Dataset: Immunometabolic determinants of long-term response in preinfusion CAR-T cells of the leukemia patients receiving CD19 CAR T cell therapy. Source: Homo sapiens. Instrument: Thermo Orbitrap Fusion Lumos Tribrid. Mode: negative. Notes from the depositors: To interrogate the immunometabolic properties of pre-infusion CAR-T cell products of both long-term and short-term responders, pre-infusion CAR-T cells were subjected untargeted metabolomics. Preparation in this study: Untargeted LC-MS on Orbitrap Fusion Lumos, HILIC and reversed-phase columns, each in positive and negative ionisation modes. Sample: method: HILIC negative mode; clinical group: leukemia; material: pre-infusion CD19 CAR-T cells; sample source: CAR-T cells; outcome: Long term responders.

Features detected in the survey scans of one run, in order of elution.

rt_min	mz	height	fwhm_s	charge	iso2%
12.21	208.9344	1.9e5	72	-	-
12.24	202.0611	1.2e5	13	-	-
12.24	278.9972	2.7e4	111	-	-
12.25	210.9313	8.2e4	68	-	-
12.27	189.8581	5.5e4	62	-	-
12.27	214.8795	2.9e4	36	-	-
12.28	112.9992	2.4e5	11	-	-
12.28	202.0550	4.0e4	4	-	-
12.29	202.0895	2.5e5	6	-	-
12.30	181.9473	6.9e4	58	-	-
12.32	202.0581	6.6e4	5	-	-
12.34	202.0896	2.4e5	8	-	-
12.35	342.9997	2.7e4	113	-	-
12.36	91.0302	1.5e5	53	-	-
12.37	209.9339	2.6e4	62	-	-
12.39	202.0362	2.7e4	11	-	-
12.45	112.9992	2.3e5	12	-	-
12.48	254.9065	3.7e4	97	-	-
12.48	398.9308	3.4e4	68	-	-
12.50	434.8613	6.2e4	79	-	-
12.51	202.0569	8.9e4	7	-	-
12.54	370.8686	5.5e4	33	-	-
12.54	255.8220	3.8e4	95	-	-
12.55	350.8500	3.1e4	65	-	-
12.58	112.9878	4.9e4	10	-	-
12.59	112.9892	5.0e4	5	-	-
12.59	201.6823	3.8e4	6	-	-
12.60	202.1057	4.3e4	28	-	-
12.61	202.0566	5.4e4	5	-	-
12.62	202.0898	2.3e5	8	-	-
12.62	202.4745	4.7e4	30	-	-
12.63	286.9119	4.2e4	23	-	-
12.63	235.9536	3.4e4	64	-	-
12.64	202.0993	6.4e4	10	-	-
12.64	202.0525	5.3e4	6	-	-
12.64	202.0372	2.9e4	15	-	-
12.66	314.8733	3.7e4	62	-	-
12.67	332.8841	2.8e4	84	-	-
12.67	202.0611	1.1e5	5	-	-
12.69	115.0401	1.9e5	19	-	-
12.71	94.9251	7.8e4	182	-	-
12.72	92.9280	1.1e5	182	-	-
12.72	121.9441	8.0e4	172	-	-
12.73	201.3522	2.8e4	16	-	-
12.73	202.8092	2.7e4	10	-	-
12.75	202.1057	3.1e4	9	-	-
12.76	125.9000	2.7e4	35	-	-
12.77	112.9892	6.2e4	8	-	-
12.77	178.2922	3.1e4	23	-	-
12.88	202.0519	3.5e4	3	-	-
12.89	119.9470	2.2e5	173	-	-
12.90	202.0576	8.6e4	10	-	-
12.92	112.9883	4.8e4	6	-	-
12.93	112.9896	6.1e4	4	-	-
12.93	106.0411	3.4e4	22	-	-
12.93	201.6871	3.5e4	5	-	-
12.99	202.0893	1.7e5	5	-	-
13.01	202.0267	2.8e4	4	-	-
13.05	202.0572	1.0e5	4	-	-
13.05	116.9335	2.7e4	14	-	-
13.06	201.3518	2.7e4	2	-	-
13.06	202.0897	2.6e5	6	-	-
13.06	201.6835	5.3e4	16	-	-
13.08	112.9992	2.4e5	33	-	-
13.08	202.0581	1.1e5	10	-	-
13.08	202.0474	6.1e4	4	-	-
13.10	202.0375	2.9e4	9	-	-
13.12	134.8947	1.6e5	68	-	-
13.12	202.4732	5.2e4	5	-	-
13.12	116.9339	2.6e4	16	-	-
13.14	112.9889	7.9e4	11	-	-
13.14	112.9878	5.8e4	5	-	-
13.16	202.0896	2.3e5	4	-	-
13.17	112.9810	2.7e4	4	-	-
13.18	125.9000	3.8e4	20	-	-
13.19	202.4757	5.8e4	11	-	-
13.19	202.1087	2.8e4	16	-	-
13.23	112.9894	8.2e4	3	-	-
13.25	202.0533	5.3e4	9	-	-
13.25	273.0978	2.6e4	29	-	-
13.26	202.0995	8.1e4	14	-	-
13.31	202.0547	7.4e4	4	-	-
13.31	116.9339	2.9e4	10	-	-
13.31	202.0492	6.7e4	12	-	-
13.31	202.1057	4.4e4	17	-	-
13.31	317.9022	2.8e4	104	-	-
13.32	202.0612	1.4e5	19	-	-
13.33	201.6859	5.6e4	16	3	-
13.33	169.8340	4.3e4	59	-	-
13.33	167.8366	3.4e4	74	-	-
13.34	112.9893	7.9e4	5	-	-
13.37	112.9880	7.5e4	5	-	-
13.39	195.9061	7.4e4	94	-	-
13.40	202.0448	4.4e4	7	-	-
13.41	329.1522	3.3e4	125	-	-
13.42	91.0302	1.5e5	63	-	-
13.42	202.4762	5.1e4	9	-	-
13.42	201.3521	3.2e4	16	-	-
13.48	196.9033	3.3e4	135	-	-
13.49	178.2921	3.3e4	26	-	-
